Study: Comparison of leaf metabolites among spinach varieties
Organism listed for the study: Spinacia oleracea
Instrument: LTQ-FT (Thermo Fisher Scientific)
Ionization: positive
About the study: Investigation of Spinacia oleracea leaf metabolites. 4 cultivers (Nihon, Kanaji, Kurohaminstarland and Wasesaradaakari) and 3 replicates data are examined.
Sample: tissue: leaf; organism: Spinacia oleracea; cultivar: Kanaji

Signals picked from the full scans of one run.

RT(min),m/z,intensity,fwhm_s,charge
43.73,390.781,3.1e4,34,-
43.73,390.286,2.8e4,51,-
43.73,376.031,2.7e4,34,-
43.73,780.464,2.1e4,18,-
43.73,189.018,8.4e3,10,-
43.75,781.589,3.0e4,89,-
43.75,955.598,2.4e4,12,-
43.75,1389.833,2.2e4,96,-
43.75,378.029,1.9e4,37,-
43.75,392.294,1.8e4,43,-
43.75,954.663,1.5e4,33,1
43.75,142.097,1.4e4,6,-
43.75,260.189,1.4e4,36,-
43.75,856.526,6.6e3,13,-
43.75,614.507,6.2e3,36,-
43.75,389.246,6.2e3,16,-
43.78,1119.726,4.6e4,212,-
43.78,266.233,2.7e4,51,-
43.78,249.206,1.4e4,18,-
43.78,188.020,1.3e4,16,-
43.78,260.179,7.3e3,25,-
43.80,975.547,1.8e4,71,-
43.80,968.633,1.6e4,40,-
43.80,843.456,1.4e4,21,-
43.80,732.554,1.0e4,9,-
43.80,752.538,8.2e3,9,-
43.85,960.577,1.1e4,24,-
43.85,480.283,1.1e4,16,-
43.85,470.357,1.1e4,19,-
43.85,390.253,8.2e3,22,-
43.85,779.457,8.1e3,12,-
43.85,752.497,7.8e3,35,-
43.85,380.042,5.2e3,13,-
43.87,389.773,1.4e4,28,-
43.87,1390.840,1.3e4,28,-
43.87,714.481,6.5e3,21,-
43.90,852.807,1.1e4,19,3
43.90,392.785,5.1e3,10,-
43.92,1393.864,1.2e4,25,-
43.92,938.546,7.8e3,53,-
43.92,389.251,4.3e3,13,-
43.95,376.031,2.4e4,26,-
43.95,390.260,1.1e4,21,-
43.95,781.468,8.6e3,22,-
43.95,782.593,6.4e3,30,-
43.97,522.356,3.4e4,13,-
43.97,786.556,8.1e3,30,-
44.00,266.233,2.3e4,38,-
44.00,959.572,1.4e4,49,-
44.00,462.394,1.4e4,46,-
44.00,617.514,1.2e4,7,-
44.00,784.493,6.0e3,40,-
44.02,954.522,1.1e4,95,1
44.02,958.649,1.0e4,24,-
44.02,1279.713,9.2e3,12,-
44.02,643.589,7.7e3,28,-
44.05,389.271,2.3e4,19,-
44.05,609.264,2.0e4,97,-
44.05,394.326,1.0e4,14,-
44.05,377.046,5.2e3,24,-
44.10,783.528,6.4e3,15,-
44.12,540.598,5.9e3,23,-
44.15,142.097,1.5e4,14,-
44.15,1392.865,1.0e4,29,-
44.15,755.544,8.9e3,10,-
44.17,389.278,7.4e3,30,-
44.17,380.026,4.8e3,45,-
44.20,338.342,9.9e3,21,-
44.20,390.260,7.6e3,27,-
44.22,379.038,4.2e4,125,-
44.22,1133.743,1.3e4,47,-
44.25,1278.708,1.2e4,9,-
44.27,390.279,4.6e4,14,-
44.27,753.527,4.1e4,101,-
44.27,260.180,6.7e3,14,-
44.27,752.497,5.4e3,14,-
44.30,236.184,3.7e4,8,-
44.32,376.031,2.3e4,25,-
44.32,142.097,1.3e4,11,-
44.32,188.020,1.2e4,46,-
44.38,878.045,1.3e4,34,-
44.40,754.538,2.0e4,224,-
44.40,727.362,9.3e3,15,-
44.40,810.940,9.2e3,26,-
44.40,811.382,7.2e3,29,-
44.40,781.610,6.6e3,30,-
44.43,955.642,9.0e3,11,-
44.43,392.287,6.6e3,113,-
44.45,390.780,1.9e4,25,-
44.45,394.347,1.0e4,9,-
44.45,378.048,6.2e3,14,-
44.50,376.042,2.2e4,17,-
44.53,781.574,3.7e4,14,-
44.53,236.184,3.6e4,19,-
44.53,617.514,1.1e4,42,-
44.56,714.481,4.9e3,58,-
44.58,700.491,1.7e4,50,-
44.58,389.271,1.1e4,21,-
44.58,610.211,6.1e3,25,-
44.58,610.268,6.0e3,62,-
44.61,390.278,3.3e4,29,2
44.61,390.286,1.0e4,27,-
44.63,743.542,1.5e4,78,-
44.63,327.271,8.5e3,17,-
44.66,839.499,1.5e4,78,-
44.66,613.466,8.6e3,36,-
44.66,954.660,4.4e3,13,-
44.71,266.232,2.3e4,39,-
44.71,378.029,1.2e4,34,-
44.71,306.742,6.1e3,10,-
44.74,236.184,3.9e4,20,-
44.74,376.030,1.9e4,16,-
44.74,188.019,9.7e3,19,-
44.74,1118.660,5.6e3,19,-
44.77,959.571,7.4e3,25,-
44.77,188.020,6.7e3,10,-
44.77,266.229,4.9e3,19,-
44.79,235.182,1.3e4,11,-
44.79,1101.728,5.8e3,8,-
44.82,394.333,1.1e4,16,-
44.82,938.544,4.9e3,13,-
44.85,762.492,1.7e4,33,-
44.85,954.592,1.4e4,8,-
44.85,260.189,5.9e3,15,-
44.87,742.538,3.1e4,157,-
44.87,643.588,1.5e4,74,-
44.87,189.018,6.2e3,18,-
44.87,752.495,4.6e3,21,-
44.90,522.355,3.7e4,20,-
44.93,142.097,1.2e4,16,-
44.93,758.586,5.4e3,10,-
44.93,380.023,4.8e3,38,-
44.96,376.030,2.0e4,140,-
44.96,1141.656,1.0e4,64,-
44.96,780.602,6.6e3,15,-
44.96,378.045,6.1e3,26,-
44.98,390.780,1.3e4,51,-
44.98,143.118,6.6e3,18,-
45.04,390.785,5.4e3,13,-
45.07,236.184,4.2e4,10,-
45.07,376.042,3.0e4,31,-
45.07,188.019,8.5e3,18,-
45.10,1495.704,1.2e4,39,-
45.12,878.546,5.7e3,20,-
45.15,540.599,6.9e3,31,-
45.18,390.279,2.8e4,23,-
45.20,236.184,4.1e4,26,-
45.20,142.097,1.1e4,11,-
45.20,304.641,1.0e4,55,-
45.20,188.020,6.9e3,19,-
45.20,380.042,5.6e3,21,-
45.20,750.479,3.6e3,13,-
45.23,378.030,1.1e4,23,-
45.23,781.496,7.5e3,10,-
45.23,810.936,5.3e3,13,-
45.26,345.282,5.4e3,11,-
45.26,752.496,5.0e3,24,-
45.28,1389.828,6.7e3,18,-
45.28,390.787,5.2e3,8,-
45.31,780.472,3.8e3,10,-
45.36,376.042,1.7e4,11,-
45.36,376.031,1.6e4,8,-
45.36,786.608,5.5e3,13,-
45.36,871.574,5.5e3,11,-
45.39,390.278,2.0e4,14,-
45.39,394.328,1.0e4,16,-
45.39,786.556,7.8e3,76,-
45.39,376.024,4.3e3,23,-
45.42,188.019,9.5e3,30,-
45.42,758.542,6.2e3,25,-
45.42,143.118,5.8e3,23,-
45.44,266.232,2.2e4,21,-
45.44,392.294,1.0e4,16,-
45.44,602.412,8.7e3,58,-
45.47,601.435,1.6e4,48,-
45.47,660.423,1.6e4,10,-
45.50,142.097,1.0e4,21,-
45.50,327.271,1.0e4,17,-
45.53,249.206,1.0e4,15,-
45.53,755.541,9.7e3,65,-
45.53,551.424,9.1e3,53,-
45.53,727.362,7.7e3,26,-
45.55,304.644,3.1e3,12,-
45.58,781.542,3.7e4,35,-
45.58,469.353,2.5e4,151,-
45.58,390.278,2.1e4,27,-
45.58,189.018,4.8e3,22,-
45.61,601.408,1.8e4,38,-
45.61,300.713,1.2e4,27,-
45.61,409.753,7.4e3,15,-
45.64,583.414,3.0e4,12,1
45.64,266.232,2.2e4,7,-
45.67,811.918,1.8e4,30,-
45.67,760.575,9.7e3,34,-
45.69,666.602,8.5e3,22,-
45.69,280.248,6.1e3,21,-
45.69,392.300,5.0e3,23,-
45.72,570.325,7.6e3,9,-
45.72,380.022,3.6e3,16,-
45.75,541.281,2.3e4,66,-
